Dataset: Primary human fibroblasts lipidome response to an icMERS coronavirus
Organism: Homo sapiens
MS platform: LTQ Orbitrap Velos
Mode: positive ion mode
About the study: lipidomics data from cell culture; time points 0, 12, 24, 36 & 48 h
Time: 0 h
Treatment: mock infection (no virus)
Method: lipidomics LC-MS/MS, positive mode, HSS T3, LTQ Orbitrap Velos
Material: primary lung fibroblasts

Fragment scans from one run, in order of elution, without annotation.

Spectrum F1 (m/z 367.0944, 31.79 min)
strong (>30%): 349.3452 308.9974
medium (5-30%): 340.1059 331.3645 307.2731 123.0451 325.3967 348.4028 193.2199 311.2591 167.1338
weak (<5%): 139.0746 213.1777 165.1431

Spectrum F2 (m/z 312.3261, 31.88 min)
strong (>30%): 240.2623 294.2092 295.2738
medium (5-30%): 253.1802 239.2387 85.0530 109.0849 252.2889 123.1096 197.2327 74.1056 254.1710 97.0218 280.1338

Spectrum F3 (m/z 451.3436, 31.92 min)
strong (>30%): 433.3607
medium (5-30%): 391.2459 392.3978 419.4304 410.4164 393.4283 434.5048 283.1207 369.3697 293.1690 223.2749 377.3885 221.1967 153.0745

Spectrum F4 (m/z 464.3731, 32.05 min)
strong (>30%): 164.0070 180.0256 181.0336 165.0024 138.9992
medium (5-30%): 179.0270 138.0005 140.9909 406.2473 162.0005 405.2506 121.0075 178.0277 122.9789

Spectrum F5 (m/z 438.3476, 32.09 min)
strong (>30%): 393.3112
medium (5-30%): 421.3773 392.3990 420.3926
weak (<5%): 378.4057 383.1583 382.1962 408.4727 391.4272 403.4133 410.3922 354.2643 394.3060 376.4532

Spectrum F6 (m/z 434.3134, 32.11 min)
strong (>30%): 390.2429 347.2002 98.9840 363.2181 150.0213 149.0136
medium (5-30%): 164.9571 210.9466 376.2639 416.3961 204.9704 416.3500 112.0000 389.8947

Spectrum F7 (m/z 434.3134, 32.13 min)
strong (>30%): 417.3915 416.4233 390.3163 149.9591
medium (5-30%): 376.4138 371.2098 389.2350 323.0304 393.3891 361.2670 375.7480 329.3238 374.3104 377.4337

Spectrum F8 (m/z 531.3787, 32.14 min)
strong (>30%): 419.1982 292.2023 363.1650
medium (5-30%): 475.2610 512.4210 293.2058 513.4236 307.1101 516.4023 456.3582 213.0311
weak (<5%): 447.3561 209.1280 307.0744

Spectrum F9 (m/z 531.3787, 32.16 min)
strong (>30%): 475.2993
medium (5-30%): 419.2403 513.5236 512.5992
weak (<5%): 292.2443 516.5466 514.6268

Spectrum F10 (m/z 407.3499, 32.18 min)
strong (>30%): 389.3345 295.1669 347.2004
medium (5-30%): 277.1426 351.2551 349.2500 390.3268 123.1340 182.9308 348.3220 239.1458 257.2540 247.2364 295.7824

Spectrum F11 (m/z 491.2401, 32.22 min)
strong (>30%): 473.4908 474.3661 431.3878 433.3479
medium (5-30%): 432.5009 459.4454 482.8341 329.3804 417.3575 435.4743 460.3933 428.3910 207.0397 237.1361

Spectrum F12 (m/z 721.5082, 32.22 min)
strong (>30%): 184.0736 329.2426 330.2458
medium (5-30%): 107.9665 185.0775 414.2676 415.2658
weak (<5%): 263.1049 608.5978 99.8905 610.7164 472.0525 96.0369 122.0343

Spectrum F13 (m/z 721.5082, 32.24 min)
strong (>30%): 636.5723
medium (5-30%): 184.0709 703.8835 414.3939 703.0494 415.3297 437.3970 597.7593 663.5346 413.4409 329.3349
weak (<5%): 533.5887 685.5736 606.9222

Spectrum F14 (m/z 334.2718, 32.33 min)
strong (>30%): 316.2265 317.2365
medium (5-30%): 179.1762 233.2034 191.8638 288.2572 214.1182 202.1725 249.2103 274.0826 109.1027 174.1823 209.2009 122.0965

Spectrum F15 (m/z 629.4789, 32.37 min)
strong (>30%): 612.5156 530.5278 611.5076 571.4553 345.2288 454.4812 620.1584
medium (5-30%): 468.7848 545.2427 387.3528 413.5072 356.2801 383.3732 475.3748

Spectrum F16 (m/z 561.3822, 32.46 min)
strong (>30%): 543.3774
medium (5-30%): 501.4299 525.4860 485.5648 544.4840 516.5258 267.2636 553.5167 476.3174 518.3369 361.3457 475.2369 503.3932 517.4341

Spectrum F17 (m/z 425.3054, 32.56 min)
strong (>30%): 369.2378
medium (5-30%): 341.2009 407.4124 408.4086 313.2867 323.3163 267.3311 301.1480
weak (<5%): 281.2766 295.1880 397.4261 370.3347 285.2339 245.1367

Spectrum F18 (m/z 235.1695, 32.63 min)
strong (>30%): 118.1355 217.1986
medium (5-30%): 192.9701 165.1345 111.1048
weak (<5%): 137.0623 179.1928 218.1931 109.0788 191.1995 189.1106 105.0827

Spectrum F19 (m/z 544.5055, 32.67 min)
strong (>30%): 432.4919 526.5158 439.4148 489.3955 527.3881
medium (5-30%): 154.0744 413.3623 433.3915 509.4612 431.4906 355.3605 140.1172 299.2491 457.5507

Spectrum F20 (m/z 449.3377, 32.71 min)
strong (>30%): 431.4297
medium (5-30%): 389.4084 391.3000 432.4497 374.9010 407.4249 430.6950 433.2153 393.2545 392.3146
weak (<5%): 321.3706 334.2715 413.4649 177.1397

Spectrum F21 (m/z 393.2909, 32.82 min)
strong (>30%): 375.3633 376.3529 281.1511 148.9882 335.3458 280.1369 150.0254
medium (5-30%): 150.9950 263.1478 113.0940 167.0215 279.1674 168.0273 71.0704

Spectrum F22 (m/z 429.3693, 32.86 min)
strong (>30%): 341.0447 319.0015
medium (5-30%): 402.2978 370.8181 393.4849 412.3503 373.3450 359.0799 317.1102 410.6637 369.3163 303.3004 357.8013 387.3405

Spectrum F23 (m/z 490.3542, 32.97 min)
strong (>30%): 473.3696 472.5027
medium (5-30%): 455.3275 151.1353 329.2576 454.0805 273.1448
weak (<5%): 371.3853 458.3683 432.4944 356.1910 221.1354 430.4438 395.0292

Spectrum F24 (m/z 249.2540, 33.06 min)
strong (>30%): 132.0957
medium (5-30%): 118.0600 231.2224
weak (<5%): 161.1494 176.1536 193.1598

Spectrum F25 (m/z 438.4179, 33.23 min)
strong (>30%): 421.4577 348.4123 140.0461 420.4401 155.0533 393.4581
medium (5-30%): 156.1230 383.2574 350.4097 392.2924 141.0276 365.3748 354.3195 402.4410

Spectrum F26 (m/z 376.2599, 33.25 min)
strong (>30%): 359.3701 358.3686 299.1309
medium (5-30%): 291.3080 271.3412 230.2072 316.3294 219.0704 195.2348 122.9943 227.1687 193.2455 340.2665 288.0089

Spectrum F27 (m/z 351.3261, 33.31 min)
strong (>30%): 137.1326 183.1382 109.1011 123.1169 333.3151 351.3235 95.0853 113.0596 151.1482 179.1795 97.1010 165.1639 165.1274
medium (5-30%): 111.1167

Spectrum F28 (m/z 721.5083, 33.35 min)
strong (>30%): 184.0295 704.5151 703.2075 597.6830 721.5167 636.4432
medium (5-30%): 606.7787 645.5451 661.5050 627.4465 185.0597 663.6825 541.6542 601.6089

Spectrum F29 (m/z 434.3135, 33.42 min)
strong (>30%): 416.5053
medium (5-30%): 323.0218 390.4459 391.1624 285.1470 415.4115 324.2081 152.0075 305.0264 348.9956 321.0004 321.9290 402.3795 377.4062

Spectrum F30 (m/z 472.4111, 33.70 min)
strong (>30%): 455.4068 454.5255 417.2917 427.3871
medium (5-30%): 412.4096 230.1634 436.9520 414.4089 399.3348 416.3528 386.6723 415.3348 411.3156 271.1926

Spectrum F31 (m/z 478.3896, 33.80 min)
strong (>30%): 460.5400 461.5235 470.0576
medium (5-30%): 423.4463 391.3620 393.3575 422.1734 435.1923 417.8163 463.0674 414.3646 437.1870 351.3550 375.4644

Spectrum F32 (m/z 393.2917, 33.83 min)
strong (>30%): 375.4008 376.3687 149.9980 281.1240 148.9747 280.1733
medium (5-30%): 150.9953 357.3112 165.0907 279.2641 113.1167 351.4077 333.4019 179.1516

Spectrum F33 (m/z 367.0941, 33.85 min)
strong (>30%): 309.1148 349.3117
medium (5-30%): 340.0075 331.3967 109.1014 123.0120 137.0832 125.0544 191.1564 151.1720 307.1961 283.2803 99.0857 97.0837

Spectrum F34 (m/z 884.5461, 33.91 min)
strong (>30%): 227.2897 866.4079 797.7213 840.2972 825.7396
medium (5-30%): 799.6392 823.7493 842.1672 628.6330 798.7087 323.0038 579.9382 841.1379 647.7092

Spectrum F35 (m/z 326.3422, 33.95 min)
strong (>30%): 251.0561 309.2989
medium (5-30%): 285.2528 271.3357 175.0302 318.7202 310.2870 299.3024 239.2968 267.2078 221.1635 177.1729 225.2612 281.2481

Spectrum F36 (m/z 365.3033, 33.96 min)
strong (>30%): 365.3053
medium (5-30%): 123.1166 109.1012
weak (<5%): 347.3310 137.1317 151.1487 111.1169 224.0795 269.0972 353.9673 119.0504 204.0024

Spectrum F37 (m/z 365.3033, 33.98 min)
strong (>30%): 347.3865
medium (5-30%): 329.3810 305.2454 267.2795 211.2038 307.3468 136.9855 109.0591 337.2820 239.2614 193.1404 249.2073 277.2380 197.1973

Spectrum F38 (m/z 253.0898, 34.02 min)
strong (>30%): 235.0981 194.9919 217.2076 211.0083 174.9309
medium (5-30%): 123.0767 193.0295 197.1800 161.0971 206.0939 183.1259 139.0923 137.1388 99.0115

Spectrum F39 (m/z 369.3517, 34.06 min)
strong (>30%): 369.3544
medium (5-30%): 161.1325 147.1169 135.1170 243.2108 109.1011 259.2423 175.1482 149.1325 215.1793 233.2265 203.1797 95.0853
weak (<5%): 257.2263

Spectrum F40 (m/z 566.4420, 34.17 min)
strong (>30%): 369.3895
medium (5-30%): 548.5988 549.5130 531.4216 507.5951 506.6653
weak (<5%): 508.4872 550.5880 445.4980 547.7528 343.3909 558.5762 441.1091 557.4424

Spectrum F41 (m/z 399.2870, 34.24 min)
strong (>30%): 399.2892 199.0733
medium (5-30%): 381.3140 111.0441 143.0106 270.3168 128.9534 371.3279 101.0960 238.2578 328.1084 125.8834 109.0665

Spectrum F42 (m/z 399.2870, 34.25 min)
strong (>30%): 299.2237 381.3147
medium (5-30%): 199.0667 255.1959 273.2171 339.2404 311.1629 296.3232 341.2230
weak (<5%): 355.3517 383.3307 187.0313 391.3681 112.9757

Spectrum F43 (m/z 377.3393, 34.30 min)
strong (>30%): 377.3382
weak (<5%): 95.0853 109.1014 163.9506 141.9074 172.8921

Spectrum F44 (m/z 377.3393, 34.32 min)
strong (>30%): 359.4160
medium (5-30%): 319.3944 195.1743 237.2960 109.1024 317.3593 165.1385 251.1277 303.3605 341.4174 277.2692 231.2629 153.0590 305.1078

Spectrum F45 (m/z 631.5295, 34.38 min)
strong (>30%): 518.4944 519.4744
medium (5-30%): 517.5253 432.4028 544.5656 476.4796 433.5048 431.4288 545.5790 488.4728
weak (<5%): 462.3851 475.4711 365.3363 489.4903

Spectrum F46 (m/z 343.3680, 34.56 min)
strong (>30%): 259.2053 232.1696 240.2329
medium (5-30%): 243.0078 176.1428 129.0090 250.0841 289.8036

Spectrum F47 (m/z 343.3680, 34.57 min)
strong (>30%): 325.3802 243.0723 307.2180 259.2655 197.1017
medium (5-30%): 147.0397 153.1736 224.1659 260.3212 299.3562 298.3607 285.1497 109.0612 185.1618

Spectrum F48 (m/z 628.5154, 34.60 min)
strong (>30%): 517.4553
medium (5-30%): 431.3799 543.5286 475.4595 487.4515 542.5188 461.3854
weak (<5%): 364.2984 598.5735 500.4475 614.5763

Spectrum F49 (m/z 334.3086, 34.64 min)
strong (>30%): 316.3630 317.3815
medium (5-30%): 215.1652 293.3320 258.1527 150.0235 131.0146 325.7771 202.1734 276.3375 109.0770 253.0153 248.9062 298.0815

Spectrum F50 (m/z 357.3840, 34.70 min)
strong (>30%): 340.3698 283.3077 298.3211 273.2696
medium (5-30%): 261.2386 287.2912 185.1782 281.2879 314.3837 341.1069 217.1440 313.3324 297.1037 193.1503

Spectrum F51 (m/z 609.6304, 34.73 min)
strong (>30%): 355.0701
medium (5-30%): 221.0837 553.3051 554.3055 497.2386 285.0087 281.0497 591.3631 149.0446 375.4132 239.0957 275.1360 202.8151 561.6094

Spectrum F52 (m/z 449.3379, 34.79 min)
strong (>30%): 431.5021
medium (5-30%): 403.4799 389.4088 123.1294 432.4189 433.3432 392.4302 333.3689 405.4557 373.4200 363.9098 440.3012 390.3431 267.1858

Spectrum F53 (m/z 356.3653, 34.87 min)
strong (>30%): 338.3769
medium (5-30%): 282.2834 310.3865
weak (<5%): 287.0309 258.3137 297.3214 251.0922 313.1018 214.1894 292.3284 216.1046 327.8106 114.0384 71.0291

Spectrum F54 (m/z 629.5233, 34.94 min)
strong (>30%): 629.5226 518.4005 432.3398 517.3965
medium (5-30%): 431.3372 544.4645 476.4038 475.3989 184.0739 543.4623 461.3347
weak (<5%): 462.3413 104.1069 363.2736

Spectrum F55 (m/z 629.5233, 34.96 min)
strong (>30%): 518.4587 517.4631
medium (5-30%): 432.3744 544.5893 613.6016 488.4484 431.5081 519.5607 543.6086 487.5059 475.4764 612.8279 476.5243
weak (<5%): 461.4690

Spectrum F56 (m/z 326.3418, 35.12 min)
strong (>30%): 250.9834 308.2963 309.2062
medium (5-30%): 298.3501 318.3484 137.1038 281.2873 165.1736 291.3377 85.1015 224.2648 195.0577 223.2654 158.1721

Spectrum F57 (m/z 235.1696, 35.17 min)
strong (>30%): 118.1067
medium (5-30%): 217.0535 179.0721 193.0666 109.1247 175.0921
weak (<5%): 151.1533 136.9939 177.1894 185.1772 147.1795

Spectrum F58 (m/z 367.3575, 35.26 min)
strong (>30%): 367.3524
medium (5-30%): 109.1012 123.1169 149.1325 97.1008 349.3465 111.1166 95.0852 137.1323 151.1482 121.1014 125.0959 125.1323 191.1796

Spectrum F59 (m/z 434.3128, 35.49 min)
strong (>30%): 416.3771 311.2599 417.3375 323.0428
medium (5-30%): 392.2558 415.7422 376.3112 387.2648 307.1660 371.4191 399.3441 321.0814 349.1176 276.1891

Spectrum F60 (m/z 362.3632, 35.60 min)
strong (>30%): 344.3089 345.3593 302.3268 250.1493
medium (5-30%): 236.2618 317.2722 215.1566 231.1688 295.3580 150.9797 134.1488 304.9925 282.3062 334.3627

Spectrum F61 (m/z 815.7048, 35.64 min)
strong (>30%): 184.0074
medium (5-30%): 797.8809 630.7372 755.7311
weak (<5%): 629.9738 717.5149 469.8853 728.6701 730.6428 757.5157 631.5291 431.2255 772.5424 781.5184

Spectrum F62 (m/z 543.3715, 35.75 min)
strong (>30%): 525.5079 526.5533 496.3876 508.4728
medium (5-30%): 487.4603 483.3873 457.9682 498.4870 412.4890 459.0392 443.8674 433.4168 499.7370 389.3669

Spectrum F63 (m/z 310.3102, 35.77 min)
strong (>30%): 292.3178 266.2700 293.3569
medium (5-30%): 218.1536 109.0421 201.1678 269.1057 170.1048 184.0992 265.2298 247.0970 239.1953 135.1040 254.3074

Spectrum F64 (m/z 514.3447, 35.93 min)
strong (>30%): 514.3446 458.2819 402.2192
medium (5-30%): 252.1145
weak (<5%): 326.1881 346.1586 308.1778

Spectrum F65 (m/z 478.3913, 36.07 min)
strong (>30%): 460.5048 461.4972 433.5104
medium (5-30%): 367.4239 459.8071 442.7356 356.1511 446.4519 341.2750 443.4918 419.4349 151.1253 466.7820 404.3108

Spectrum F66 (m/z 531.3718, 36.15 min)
strong (>30%): 513.5210 512.7993
medium (5-30%): 496.4857 471.1513 473.4408 446.4293 514.4709 457.3990 415.3537 386.2129 502.7697 475.3376 351.1432 443.3436

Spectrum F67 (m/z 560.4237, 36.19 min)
strong (>30%): 542.5301 473.4948 500.5145 501.4699 515.5712
medium (5-30%): 498.5712 475.4714 543.3786 472.6774 429.1173 516.5034 524.4716 504.5062 460.4025

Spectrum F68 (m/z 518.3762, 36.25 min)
strong (>30%): 417.2557 361.1929 473.3179

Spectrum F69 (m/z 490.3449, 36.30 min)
strong (>30%): 472.4719 473.3388
medium (5-30%): 371.3183 432.6688 460.2150 449.4529 434.2011 454.5146 446.4239 358.2287 357.2790 154.1511 288.2263 475.5359

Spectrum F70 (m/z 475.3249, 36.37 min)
strong (>30%): 363.1991 419.2618 362.1962
medium (5-30%): 475.3239 418.2588 361.1920
weak (<5%): 307.1344 306.1341

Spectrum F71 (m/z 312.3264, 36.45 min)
strong (>30%): 295.3543 101.9977 135.0765
medium (5-30%): 242.2857 200.2333 270.2066 227.1848 136.0237 123.1355 228.2887 251.2320 88.0918 118.0261 270.8603

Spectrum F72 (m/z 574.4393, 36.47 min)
strong (>30%): 516.5154 557.5532 489.4590 301.2621 475.4461 555.6503 473.4496 529.5347 514.5311 515.4969 474.8428 556.8206 497.4685
medium (5-30%): 539.6435

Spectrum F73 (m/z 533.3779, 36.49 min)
strong (>30%): 473.4890 474.4159
medium (5-30%): 515.4011 459.4296 525.1885 475.3886 516.4091
weak (<5%): 421.4891 477.3953 483.5213 497.9461 417.2353 490.1769 476.6609

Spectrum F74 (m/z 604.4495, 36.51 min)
strong (>30%): 132.0341
medium (5-30%): 473.2869 587.5308 586.5043 541.4261 546.3473 568.5413
weak (<5%): 492.3406 510.3581 522.3873 269.0182 441.3948 560.6384 265.1845

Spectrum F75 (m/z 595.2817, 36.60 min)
strong (>30%): 578.4272 239.2728 577.7291 322.0880
medium (5-30%): 537.3767 535.2997 576.8091
weak (<5%): 555.5416 505.7170 503.6003 283.3084 517.3418 282.0891 488.2053

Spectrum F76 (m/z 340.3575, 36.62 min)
strong (>30%): 325.1227 284.2973 304.3259 109.1293 295.3172 280.2321 242.2838 85.0771
medium (5-30%): 255.0832 234.2871 168.1487 325.7834 270.2805 223.2633

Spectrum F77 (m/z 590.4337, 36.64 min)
strong (>30%): 573.5562 572.7282
medium (5-30%): 530.2921 395.2790 427.4359 396.3010 394.2996 505.2881 558.5949 516.9299 345.1048 371.3495 441.4148 571.1911

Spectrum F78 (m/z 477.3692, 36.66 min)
strong (>30%): 459.4633
medium (5-30%): 421.3993 420.3607 417.2949 441.4786 460.4485 357.2003 209.2027 468.9182 364.3635 102.1225 309.3847 415.4264 442.4225

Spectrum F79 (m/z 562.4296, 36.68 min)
strong (>30%): 544.6302 467.2117
medium (5-30%): 545.6705 329.1648 527.7048 504.5925 554.3337 543.6296 506.4580 517.6294 502.4249 466.4375 407.2655 526.7623

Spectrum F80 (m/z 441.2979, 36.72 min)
strong (>30%): 423.3346 356.2918 424.4280 315.2424 381.1970
medium (5-30%): 283.2360 385.3788 301.3133 269.1244 422.3105 383.4732 287.2261 409.4069 398.2448

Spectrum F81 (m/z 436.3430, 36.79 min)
strong (>30%): 391.3615 419.3354
medium (5-30%): 418.4706
weak (<5%): 296.2118 376.4262 389.7951 378.4288 428.0539 212.2256 392.7694 420.2415

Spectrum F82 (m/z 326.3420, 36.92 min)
strong (>30%): 308.2280 251.0186 309.2726
medium (5-30%): 266.0792 291.0102 280.7105 240.8090 183.1205 132.0997 122.1388 200.0599 174.9520 295.2230 214.0736

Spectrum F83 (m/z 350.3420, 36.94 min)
strong (>30%): 86.1067 332.3302 290.1654 333.2927
medium (5-30%): 286.2033 163.0218 278.1787 318.8517 168.0328 140.1626 196.1949 154.1342 275.0920 258.2412

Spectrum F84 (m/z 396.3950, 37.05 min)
strong (>30%): 378.3870 379.3273
medium (5-30%): 284.2056 368.2468 340.4218 351.3774 112.0997 360.4201 336.2820 225.1690 130.0724 282.3071 312.3039 310.3102

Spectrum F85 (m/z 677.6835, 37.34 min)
strong (>30%): 339.4053 340.3969 338.4016
weak (<5%): 322.3715 321.3724 659.6683 435.4395 436.4184 619.9748 660.7292

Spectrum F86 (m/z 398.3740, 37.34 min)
strong (>30%): 128.0708 111.0439 128.9532
medium (5-30%): 380.3947 100.0756 338.3394 311.2477 308.1613 211.0123 120.9258 246.1826 149.0027 160.9375 209.2076

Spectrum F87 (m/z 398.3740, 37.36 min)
strong (>30%): 380.4001 381.4525 299.2166
medium (5-30%): 128.0190 352.3657 366.4414 272.2297 236.2627 342.2997 353.3493 391.2617
weak (<5%): 368.3734 139.0547 193.2499

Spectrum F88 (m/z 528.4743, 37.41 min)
strong (>30%): 511.3815 510.3318
medium (5-30%): 470.4222 383.2086 493.3669 469.1590 492.4417 498.1659 519.6766 478.3834 400.2726 446.1945 339.1692 316.1823

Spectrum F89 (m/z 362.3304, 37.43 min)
strong (>30%): 344.3432 175.1382 176.1357
medium (5-30%): 345.3250 302.3078 307.1497 306.3777 359.0383 149.1381 140.1570 162.1586 270.2767 277.1909 147.1086

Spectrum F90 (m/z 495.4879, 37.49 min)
strong (>30%): 157.8972
medium (5-30%): 439.2002 360.3216 109.1012 208.1692
weak (<5%): 383.1446 256.0021 128.9536 415.8582 372.9260 452.0095 321.3219 293.0442 189.2272

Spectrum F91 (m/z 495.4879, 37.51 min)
strong (>30%): 477.4452 439.3644 478.5613
medium (5-30%): 435.3502 437.3952 436.5150 463.5211 487.5146 448.6555 411.3361 486.4337 308.3727 360.3543 365.3089
